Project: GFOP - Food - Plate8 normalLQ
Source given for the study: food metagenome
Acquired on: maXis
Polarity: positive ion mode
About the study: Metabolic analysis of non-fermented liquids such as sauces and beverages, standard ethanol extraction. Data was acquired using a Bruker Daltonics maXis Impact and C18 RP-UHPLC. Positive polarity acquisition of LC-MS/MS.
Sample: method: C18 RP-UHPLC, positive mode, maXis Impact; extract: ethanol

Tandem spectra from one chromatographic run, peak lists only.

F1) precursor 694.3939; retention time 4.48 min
tall (over 30%):
89.057; 133.081; 177.106
medium (10 to 30%):
155.065; 283.164; 437.218; 481.244; 525.267
short (up to 10%):
87.042; 111.040; 113.056; 131.066; 134.084; 137.054; 175.090; 195.115; 199.089; 221.129; 239.140; 243.113; 261.122; 287.138; 305.146; 327.189; 331.162; 349.170; 371.214; 375.186; 393.194; 415.239; 419.210; 459.262; 463.236; 503.283; 569.293; 613.316

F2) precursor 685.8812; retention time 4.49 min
tall (over 30%):
89.057; 133.081; 177.105
medium (10 to 30%):
87.042; 239.139; 283.165; 481.244
short (up to 10%):
111.040; 113.056; 131.066; 134.084; 137.054; 155.064; 175.089; 178.109; 195.115; 199.089; 221.130; 243.113; 261.121; 287.137; 305.145; 327.190; 331.164; 349.169; 371.215; 375.187; 393.195; 415.239; 419.212; 437.217; 459.260; 463.236; 503.287; 525.267; 569.291

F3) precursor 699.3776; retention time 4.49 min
tall (over 30%):
89.057; 133.081; 177.106
medium (10 to 30%):
87.042; 155.065; 287.137; 696.341; 696.843
short (up to 10%):
95.046; 99.042; 111.040; 113.056; 131.066; 134.084; 137.054; 175.090; 195.116; 199.088; 221.130; 239.140; 243.113; 283.164; 305.146; 327.188; 331.163; 349.171; 371.213; 375.187; 393.195; 419.211; 437.219; 463.236; 481.243; 525.267; 569.293; 697.340

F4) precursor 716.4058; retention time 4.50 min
tall (over 30%):
89.057; 133.081; 177.106
medium (10 to 30%):
155.064; 239.140; 283.165; 287.137; 327.189; 331.161; 349.170; 393.195; 437.219; 481.243; 525.268
short (up to 10%):
87.042; 111.040; 113.056; 131.066; 134.085; 137.055; 175.090; 195.115; 199.089; 221.130; 243.113; 261.120; 305.146; 371.213; 375.186; 415.238; 419.211; 459.263; 463.235; 503.285; 507.259; 569.292

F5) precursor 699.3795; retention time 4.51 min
tall (over 30%):
89.057; 133.081; 177.105
medium (10 to 30%):
87.042; 155.064
short (up to 10%):
95.046; 99.041; 111.040; 113.056; 131.065; 134.085; 137.055; 151.091; 175.090; 178.109; 195.115; 199.089; 221.129; 239.139; 243.114; 283.165; 287.138; 327.189; 331.162; 371.214; 375.187; 415.238; 419.211; 437.219; 463.235; 481.242; 507.260; 525.268; 696.338; 696.841; 697.339

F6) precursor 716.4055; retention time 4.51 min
tall (over 30%):
89.057; 133.081; 177.106
medium (10 to 30%):
87.042; 155.065; 239.140; 283.163; 287.137; 393.195; 437.219; 481.243; 525.266
short (up to 10%):
111.040; 113.056; 131.066; 134.085; 137.054; 175.090; 195.116; 199.089; 221.130; 243.113; 261.121; 305.145; 327.189; 331.161; 349.169; 371.214; 375.186; 415.238; 419.210; 459.261; 463.236; 503.287; 569.292; 613.316

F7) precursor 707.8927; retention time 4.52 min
tall (over 30%):
89.057; 133.081; 177.106
medium (10 to 30%):
87.042; 239.139; 283.165; 327.188; 481.242
short (up to 10%):
95.047; 111.040; 113.056; 131.065; 134.085; 137.054; 155.064; 175.089; 178.110; 195.115; 199.089; 221.130; 243.112; 261.121; 287.136; 305.146; 331.163; 349.170; 371.211; 375.188; 393.194; 415.240; 419.212; 437.219; 459.263; 463.235; 525.266; 569.292

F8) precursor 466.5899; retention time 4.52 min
tall (over 30%):
89.057; 133.080; 177.106
medium (10 to 30%):
87.042; 111.040; 113.058; 131.067; 137.055; 155.066
short (up to 10%):
73.029; 81.033; 83.046; 90.061; 91.046; 95.047; 99.042; 102.065; 114.059; 124.078; 125.055; 129.051; 134.084; 138.056; 151.012; 151.093; 157.082; 175.093; 199.087; 221.130; 239.142; 243.114; 283.166; 287.139; 331.163; 393.196; 437.223

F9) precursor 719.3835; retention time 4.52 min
tall (over 30%):
89.057; 133.081; 177.106
medium (10 to 30%):
155.065
short (up to 10%):
87.042; 95.046; 111.040; 113.056; 131.066; 134.085; 137.055; 157.080; 175.090; 178.109; 195.115; 199.089; 221.130; 239.140; 243.113; 283.163; 287.138; 327.189; 331.162; 349.169; 371.213; 375.188; 393.196; 415.237; 419.211; 437.218; 459.262; 463.236; 481.244; 507.260; 525.266; 569.291

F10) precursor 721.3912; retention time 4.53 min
tall (over 30%):
89.057; 133.081; 177.105
medium (10 to 30%):
87.042; 155.065
short (up to 10%):
95.047; 99.041; 111.040; 113.056; 131.066; 134.084; 137.054; 157.079; 175.090; 178.109; 195.115; 199.088; 221.129; 239.139; 243.113; 283.163; 287.137; 327.188; 331.161; 371.213; 375.186; 393.194; 419.211; 437.219; 463.234; 481.245; 507.259; 525.267; 569.291; 718.352; 718.852

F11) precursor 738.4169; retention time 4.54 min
tall (over 30%):
89.057; 133.081; 177.105
medium (10 to 30%):
155.064; 283.164; 327.188; 393.193; 437.218; 481.242; 525.266
short (up to 10%):
87.041; 111.040; 113.056; 131.066; 134.084; 137.054; 175.090; 195.115; 199.089; 221.130; 239.139; 243.112; 261.120; 287.137; 305.145; 331.162; 349.169; 371.213; 375.186; 415.238; 419.212; 459.261; 463.234; 503.288; 569.291; 613.317

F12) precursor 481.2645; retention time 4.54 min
tall (over 30%):
89.057; 133.081
medium (10 to 30%):
87.042; 99.041; 111.040; 113.056; 131.066; 137.055; 155.065; 177.105
short (up to 10%):
73.027; 83.048; 90.060; 91.044; 95.047; 102.064; 107.067; 109.060; 119.046; 125.056; 134.081; 135.068; 151.089; 153.046; 157.077; 175.089; 195.114; 199.089; 218.055; 221.130; 239.137; 243.112; 283.160; 287.135; 393.192; 437.219

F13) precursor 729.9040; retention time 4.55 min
tall (over 30%):
89.057; 133.081; 177.105
medium (10 to 30%):
87.041; 155.064; 239.139; 283.163; 525.268
short (up to 10%):
111.041; 113.055; 131.066; 134.085; 137.054; 157.079; 175.089; 178.110; 195.115; 199.090; 221.129; 243.112; 287.137; 305.145; 327.188; 331.162; 349.170; 371.212; 375.186; 393.195; 415.237; 419.212; 437.216; 459.262; 463.233; 481.243; 507.255; 569.291

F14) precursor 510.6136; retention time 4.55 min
tall (over 30%):
89.057; 133.081; 177.106
medium (10 to 30%):
87.042; 111.040; 137.054; 155.063; 349.169; 393.195; 437.216; 481.243
short (up to 10%):
91.044; 95.046; 99.040; 113.055; 131.066; 134.084; 144.071; 151.091; 175.091; 178.109; 195.116; 199.089; 217.096; 239.139; 243.111; 261.120; 277.086; 283.163; 287.137; 305.145; 331.161; 375.185; 419.210; 482.248; 489.225

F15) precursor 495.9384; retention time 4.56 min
tall (over 30%):
89.057; 133.080
medium (10 to 30%):
87.041; 99.040; 111.040; 113.055; 137.055; 155.064; 177.105
short (up to 10%):
73.026; 90.061; 91.044; 95.047; 102.064; 107.066; 109.060; 124.075; 125.055; 131.065; 134.084; 139.070; 151.091; 153.048; 175.089; 181.079; 195.115; 199.087; 239.139; 243.114; 283.163; 287.137; 331.160; 419.210; 437.217; 481.243; 494.250

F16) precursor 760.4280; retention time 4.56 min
tall (over 30%):
89.057; 133.081; 177.105
medium (10 to 30%):
221.129; 283.164; 393.193; 437.218; 481.241; 525.266; 569.291
short (up to 10%):
87.041; 111.040; 113.055; 131.065; 134.084; 137.054; 155.064; 175.089; 195.115; 199.089; 239.139; 243.112; 261.120; 287.137; 305.145; 327.188; 331.161; 349.170; 371.212; 375.185; 415.237; 419.210; 459.261; 463.234; 507.259; 613.313

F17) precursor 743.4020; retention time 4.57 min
tall (over 30%):
89.057; 133.081; 177.105
medium (10 to 30%):
87.041
short (up to 10%):
111.040; 113.056; 131.065; 134.084; 137.054; 151.092; 155.064; 157.080; 175.090; 178.108; 195.115; 199.088; 221.130; 239.139; 243.113; 283.163; 287.136; 327.188; 331.162; 371.214; 375.188; 415.236; 419.210; 459.263; 463.233; 481.242; 507.256; 525.266; 569.292; 740.362; 740.866; 741.366

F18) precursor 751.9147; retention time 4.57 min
tall (over 30%):
89.057; 133.081; 177.105
medium (10 to 30%):
87.041; 239.139; 283.163
short (up to 10%):
111.040; 113.055; 131.065; 134.085; 137.054; 155.064; 175.089; 178.109; 195.115; 199.089; 221.129; 243.112; 287.136; 305.146; 327.188; 331.162; 349.170; 371.213; 375.186; 393.195; 415.237; 419.209; 437.218; 459.264; 463.232; 481.241; 503.287; 525.266; 569.289; 613.315

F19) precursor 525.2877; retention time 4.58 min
tall (over 30%):
89.057; 133.081; 177.105
medium (10 to 30%):
87.041; 111.040; 113.056; 137.054; 155.065; 349.170; 393.193; 437.217; 481.241
short (up to 10%):
91.044; 95.045; 99.041; 102.065; 131.065; 134.084; 151.091; 175.091; 195.115; 199.088; 217.096; 221.129; 239.140; 243.112; 261.119; 283.164; 287.138; 305.144; 327.188; 331.161; 375.184; 463.233; 482.245; 511.235

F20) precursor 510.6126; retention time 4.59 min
tall (over 30%):
89.057; 133.081; 177.106
medium (10 to 30%):
87.041; 111.039; 113.055; 137.055; 155.064
short (up to 10%):
73.027; 81.032; 90.061; 91.045; 95.046; 99.041; 102.064; 107.066; 109.061; 124.076; 125.055; 131.065; 134.084; 135.070; 157.080; 175.089; 181.078; 195.115; 199.088; 221.130; 239.139; 243.112; 287.136; 327.189; 331.162; 393.191; 437.217; 481.242

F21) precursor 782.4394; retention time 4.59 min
tall (over 30%):
89.057; 133.081; 177.105
medium (10 to 30%):
393.193; 437.217; 481.241; 525.265; 569.289
short (up to 10%):
87.041; 113.055; 131.065; 134.084; 137.054; 155.063; 175.090; 178.109; 195.115; 199.087; 221.129; 239.139; 243.112; 283.163; 287.137; 305.144; 327.188; 331.161; 349.168; 371.211; 375.186; 415.236; 419.208; 459.260; 463.233; 503.284; 507.258; 613.314

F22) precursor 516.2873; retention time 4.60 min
tall (over 30%):
89.057; 133.081; 177.105; 481.241
medium (10 to 30%):
87.041; 111.040; 113.055; 137.054; 155.064; 349.169; 393.192; 437.217
short (up to 10%):
73.027; 91.045; 95.046; 99.040; 107.067; 131.065; 134.085; 144.071; 175.090; 178.109; 195.113; 199.088; 217.095; 239.140; 243.115; 261.121; 283.164; 287.135; 305.144; 327.189; 331.157; 419.211; 438.218; 482.246

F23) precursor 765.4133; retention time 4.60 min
tall (over 30%):
89.057; 133.080; 177.105
medium (10 to 30%):
87.041
short (up to 10%):
99.040; 111.040; 113.056; 131.066; 134.083; 137.055; 155.064; 157.079; 175.089; 178.109; 181.079; 195.115; 199.089; 219.113; 221.129; 239.138; 243.114; 283.163; 287.136; 327.187; 331.160; 371.211; 375.185; 415.237; 419.211; 459.260; 463.233; 481.243; 569.288; 613.314; 762.374; 762.876

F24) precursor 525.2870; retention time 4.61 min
tall (over 30%):
89.057; 133.080
medium (10 to 30%):
87.041; 111.040; 137.054; 155.064; 177.105
short (up to 10%):
73.027; 80.052; 90.060; 91.044; 95.046; 99.040; 102.063; 109.060; 113.055; 124.076; 125.055; 131.065; 134.083; 139.070; 151.090; 157.079; 175.090; 195.116; 199.088; 221.130; 239.138; 243.111; 283.160; 287.136; 331.162; 375.185; 393.192; 437.216; 481.242

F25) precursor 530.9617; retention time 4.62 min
tall (over 30%):
89.057; 133.081; 177.105
medium (10 to 30%):
87.041; 111.040; 155.063; 305.144; 349.169; 393.192; 437.218; 481.241; 525.265
short (up to 10%):
90.060; 91.044; 95.046; 99.041; 102.064; 113.056; 124.077; 131.065; 134.085; 137.054; 144.071; 151.091; 175.089; 195.114; 199.087; 221.128; 239.139; 243.112; 261.119; 283.162; 287.135; 438.219; 482.246; 526.267

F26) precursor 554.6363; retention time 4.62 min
tall (over 30%):
89.057; 133.080; 177.105
medium (10 to 30%):
87.041; 111.040; 137.054; 155.064; 437.217; 481.239; 525.266
short (up to 10%):
90.060; 91.045; 95.046; 99.040; 102.064; 113.055; 131.065; 134.084; 175.089; 178.109; 195.115; 199.088; 221.129; 239.139; 243.112; 261.120; 283.163; 287.135; 305.145; 327.185; 331.161; 349.169; 375.184; 393.194; 419.209; 463.232

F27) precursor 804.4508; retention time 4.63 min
tall (over 30%):
89.057; 133.081; 177.105
medium (10 to 30%):
87.041; 221.129; 481.241; 525.266
short (up to 10%):
111.039; 113.055; 131.065; 134.084; 137.054; 155.064; 175.090; 199.087; 239.139; 243.112; 265.154; 283.163; 287.136; 305.144; 327.187; 331.161; 349.169; 371.212; 375.184; 393.193; 415.236; 419.210; 437.217; 459.259; 463.233; 507.259; 569.289; 613.314; 657.336

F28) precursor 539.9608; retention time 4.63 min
tall (over 30%):
89.057; 133.081; 177.105
medium (10 to 30%):
87.041; 111.040; 137.055; 155.064; 481.240
short (up to 10%):
90.060; 91.044; 95.046; 99.040; 102.064; 113.055; 124.075; 131.065; 134.084; 175.089; 178.108; 181.079; 195.116; 199.087; 221.129; 239.139; 243.113; 283.163; 287.136; 305.143; 331.161; 349.169; 371.210; 375.184; 393.192; 419.209; 437.217; 525.264

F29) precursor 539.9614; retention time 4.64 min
tall (over 30%):
89.057; 133.080
medium (10 to 30%):
87.041; 111.040; 137.054; 155.064; 177.105
short (up to 10%):
73.027; 90.060; 91.044; 95.046; 99.040; 102.064; 109.060; 113.055; 124.077; 125.055; 131.065; 134.084; 153.048; 157.079; 175.090; 178.109; 195.115; 199.088; 221.129; 239.138; 243.111; 283.166; 287.134; 327.188; 331.160; 393.192; 437.217; 481.240; 525.263

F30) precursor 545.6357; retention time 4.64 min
tall (over 30%):
89.056; 133.080; 177.104
medium (10 to 30%):
87.041; 111.039; 113.055; 137.054; 155.064; 349.168; 393.192; 437.217; 481.241; 525.267
short (up to 10%):
91.043; 95.046; 99.040; 131.065; 134.085; 144.072; 175.088; 195.115; 199.088; 217.095; 221.129; 239.140; 243.110; 261.118; 283.163; 287.135; 305.145; 327.189; 331.159; 375.184; 438.220; 482.244; 526.267

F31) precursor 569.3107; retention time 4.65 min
tall (over 30%):
89.057; 133.080; 177.105
medium (10 to 30%):
87.041; 111.040; 137.054; 155.064; 437.216; 481.240; 525.265
short (up to 10%):
95.047; 99.041; 102.064; 113.055; 124.076; 131.065; 134.083; 157.078; 175.089; 195.114; 199.088; 221.129; 239.138; 243.111; 261.118; 283.163; 287.136; 305.144; 327.187; 331.161; 349.168; 371.210; 375.185; 393.192; 419.209; 526.267

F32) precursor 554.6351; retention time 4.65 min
tall (over 30%):
89.057; 133.080; 177.105
medium (10 to 30%):
87.041; 111.040; 137.054; 155.064; 481.239; 525.266
short (up to 10%):
90.060; 91.044; 95.046; 99.040; 102.064; 113.055; 124.076; 131.065; 134.084; 157.080; 175.089; 178.108; 195.116; 199.088; 221.128; 239.138; 243.112; 283.164; 287.136; 327.187; 331.160; 349.167; 371.211; 375.184; 393.190; 419.209; 437.218

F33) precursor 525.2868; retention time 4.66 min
tall (over 30%):
89.057; 133.080
medium (10 to 30%):
87.041; 113.057; 177.103; 481.239
short (up to 10%):
73.025; 80.050; 83.048; 91.043; 95.045; 97.062; 99.040; 102.062; 103.072; 107.065; 111.040; 117.049; 121.061; 131.065; 134.086; 135.067; 137.052; 138.051; 151.089; 155.063; 157.074; 175.089; 177.068; 178.113; 181.081; 195.108; 251.066; 393.198; 437.220

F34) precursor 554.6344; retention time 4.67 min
tall (over 30%):
89.057; 133.080
medium (10 to 30%):
87.041; 113.055; 137.054; 177.104
short (up to 10%):
73.027; 90.060; 91.044; 95.046; 99.040; 102.063; 111.039; 124.075; 125.054; 131.065; 134.082; 135.069; 139.069; 155.064; 157.078; 175.089; 178.109; 195.114; 199.087; 221.128; 239.138; 283.162; 287.133; 327.187; 331.160; 349.167; 375.182; 437.215; 481.240; 525.264

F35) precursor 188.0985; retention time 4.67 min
tall (over 30%):
145.082
medium (10 to 30%):
144.074; 173.076
short (up to 10%):
130.059; 146.085; 174.079; 188.098

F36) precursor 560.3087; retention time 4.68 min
tall (over 30%):
89.056; 133.080; 177.104
medium (10 to 30%):
87.041; 111.039; 393.192; 437.216; 481.240; 525.263
short (up to 10%):
90.059; 91.043; 95.046; 99.040; 102.063; 113.055; 131.064; 134.084; 137.054; 155.063; 175.090; 178.108; 195.113; 199.087; 221.128; 239.137; 243.112; 261.120; 283.161; 305.142; 327.187; 349.166; 371.211; 415.237; 459.261; 482.246; 526.265

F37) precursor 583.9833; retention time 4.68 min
tall (over 30%):
89.057; 133.080; 177.104
medium (10 to 30%):
87.041; 481.240; 525.263; 569.287
short (up to 10%):
95.045; 99.040; 102.064; 111.039; 113.055; 124.075; 131.065; 134.083; 137.053; 155.063; 175.088; 195.114; 199.087; 221.128; 239.138; 243.111; 283.163; 287.136; 305.143; 327.187; 331.159; 349.168; 371.211; 375.184; 393.191; 415.235; 419.208; 437.215; 463.233

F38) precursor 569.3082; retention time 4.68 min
tall (over 30%):
89.057; 133.080; 177.104
medium (10 to 30%):
87.041; 137.053; 155.064
short (up to 10%):
90.060; 91.044; 95.046; 99.041; 102.063; 107.065; 111.040; 113.055; 124.075; 131.064; 134.084; 135.069; 157.079; 175.087; 178.106; 195.114; 199.087; 221.128; 239.137; 243.111; 283.162; 287.135; 327.185; 331.158; 371.211; 375.183; 393.188; 437.216; 481.238; 525.263

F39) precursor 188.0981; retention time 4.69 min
tall (over 30%):
145.082
medium (10 to 30%):
144.074; 146.085; 173.075
short (up to 10%):
130.059; 174.079; 188.098

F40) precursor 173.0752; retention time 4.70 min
tall (over 30%):
144.074; 145.082
medium (10 to 30%):
130.059
short (up to 10%):
103.050; 117.064; 131.063; 143.066; 146.085
